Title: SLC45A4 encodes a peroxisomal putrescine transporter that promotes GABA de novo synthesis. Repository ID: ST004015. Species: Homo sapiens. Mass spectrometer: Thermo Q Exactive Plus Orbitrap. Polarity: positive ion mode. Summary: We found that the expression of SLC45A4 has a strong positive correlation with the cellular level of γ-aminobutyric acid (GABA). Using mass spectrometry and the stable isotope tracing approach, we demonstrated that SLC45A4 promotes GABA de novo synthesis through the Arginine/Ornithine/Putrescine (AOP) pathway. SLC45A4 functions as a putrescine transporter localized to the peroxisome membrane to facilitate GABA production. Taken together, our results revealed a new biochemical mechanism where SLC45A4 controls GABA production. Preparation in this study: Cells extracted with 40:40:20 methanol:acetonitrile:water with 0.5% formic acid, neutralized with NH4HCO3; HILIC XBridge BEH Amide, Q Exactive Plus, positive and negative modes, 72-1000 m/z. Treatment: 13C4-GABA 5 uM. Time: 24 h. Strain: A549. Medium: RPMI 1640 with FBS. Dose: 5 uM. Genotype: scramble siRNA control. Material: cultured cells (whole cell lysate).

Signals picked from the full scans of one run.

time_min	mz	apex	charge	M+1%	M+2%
4.72	285.188	3.8e4	-	-	-
4.74	255.118	3.8e4	-	-	-
4.74	230.070	3.4e4	-	-	-
4.76	293.078	6.2e4	-	-	-
4.77	238.165	3.6e4	-	-	-
4.78	560.191	3.5e4	-	-	-
4.78	87.100	4.3e4	-	-	-
4.79	271.096	8.2e4	-	-	-
4.79	102.034	3.3e4	-	-	-
4.83	353.116	4.6e4	-	-	-
4.84	329.243	5.6e4	-	-	-
4.84	296.206	3.5e4	-	-	-
4.85	299.091	3.2e4	-	-	-
4.87	224.979	1.3e5	-	-	-
4.87	265.176	3.2e4	-	-	-
4.88	571.931	7.3e4	-	-	-
4.88	242.099	6.1e4	-	-	-
4.90	166.122	5.4e4	-	-	-
4.90	256.964	3.3e4	-	-	-
4.90	168.102	5.2e4	-	-	-
4.90	158.117	4.2e4	-	-	-
4.90	254.159	3.1e4	-	-	-
4.91	554.904	1.4e5	-	-	-
4.91	214.987	4.5e4	-	-	-
4.91	578.904	3.1e4	-	-	-
4.92	537.878	5.7e4	-	-	-
4.94	168.025	4.2e4	-	-	-
4.95	184.003	2.8e5	-	-	-
4.95	225.029	1.8e5	-	-	-
4.95	344.157	6.9e4	-	-	-
4.96	267.195	3.3e4	-	-	-
4.99	165.125	6.0e4	-	-	-
4.99	243.083	3.6e4	-	-	-
5.01	297.103	3.5e4	-	-	-
5.02	133.032	6.4e4	-	-	-
5.02	229.068	3.3e4	-	-	-
5.02	205.998	3.1e4	-	-	-
5.03	141.082	2.9e5	-	-	-
5.03	112.103	1.5e5	-	-	-
5.03	153.077	3.2e4	-	-	-
5.04	225.196	3.6e4	-	-	-
5.04	186.148	3.1e4	-	-	-
5.04	232.169	5.2e4	-	-	-
5.05	322.059	3.5e4	-	-	-
5.05	151.061	3.1e4	-	-	-
5.05	157.102	2.7e5	-	-	-
5.07	160.104	1.6e5	-	-	-
5.07	256.076	9.1e4	-	-	-
5.07	336.310	5.9e4	-	-	-
5.07	280.175	3.5e4	-	-	-
5.07	309.282	3.5e4	-	-	-
5.07	273.253	7.0e4	-	-	-
5.07	278.058	5.4e4	-	-	-
5.07	301.212	5.1e4	-	-	-
5.07	251.046	4.3e4	-	-	-
5.07	209.052	3.5e4	-	-	-
5.07	140.076	3.1e4	-	-	-
5.08	125.076	4.1e4	-	-	-
5.08	237.082	3.3e4	-	-	-
5.09	110.088	2.1e5	-	-	-
5.09	156.093	1.3e5	-	-	-
5.09	240.098	6.3e4	-	-	-
5.09	352.305	4.0e4	-	-	-
5.09	181.133	3.2e4	-	-	-
5.09	431.383	2.0e5	-	-	-
5.09	262.080	4.0e4	-	-	-
5.09	267.171	3.5e4	-	-	-
5.09	185.080	3.4e4	-	-	-
5.10	219.174	9.5e4	-	-	-
5.10	278.108	4.8e4	-	-	-
5.10	327.007	9.3e4	-	-	-
5.10	238.943	5.3e4	-	-	-
5.12	155.106	3.1e4	-	-	-
5.12	105.034	8.3e4	-	-	-
5.12	380.253	4.0e4	-	-	-
5.13	164.078	6.5e4	-	-	-
5.14	114.161	3.2e4	-	-	-
5.14	112.157	2.5e5	-	-	-
5.14	142.976	3.6e4	-	-	-
5.14	322.258	3.5e4	-	-	-
5.14	128.098	3.5e4	-	-	-
5.14	308.206	3.1e4	-	-	-
5.17	324.274	4.0e4	-	-	-
5.17	198.185	6.0e4	-	-	-
5.17	291.252	5.3e4	-	-	-
5.18	266.196	3.3e4	-	-	-
5.20	274.273	3.1e4	-	-	-
5.21	211.096	5.9e4	-	-	-
5.22	247.226	7.9e4	-	-	-
5.22	295.158	3.8e4	-	-	-
5.22	286.248	4.3e4	-	-	-
5.22	304.284	3.1e4	-	-	-
5.23	162.907	6.6e4	-	-	-
5.24	180.138	3.9e4	-	-	-
5.24	444.379	1.4e5	1	28	-
5.24	225.116	8.0e4	-	-	-
5.24	279.969	3.3e4	-	-	-
5.25	107.967	1.2e5	-	-	-
5.25	322.080	7.2e4	-	-	-
5.25	208.154	4.1e4	-	-	-
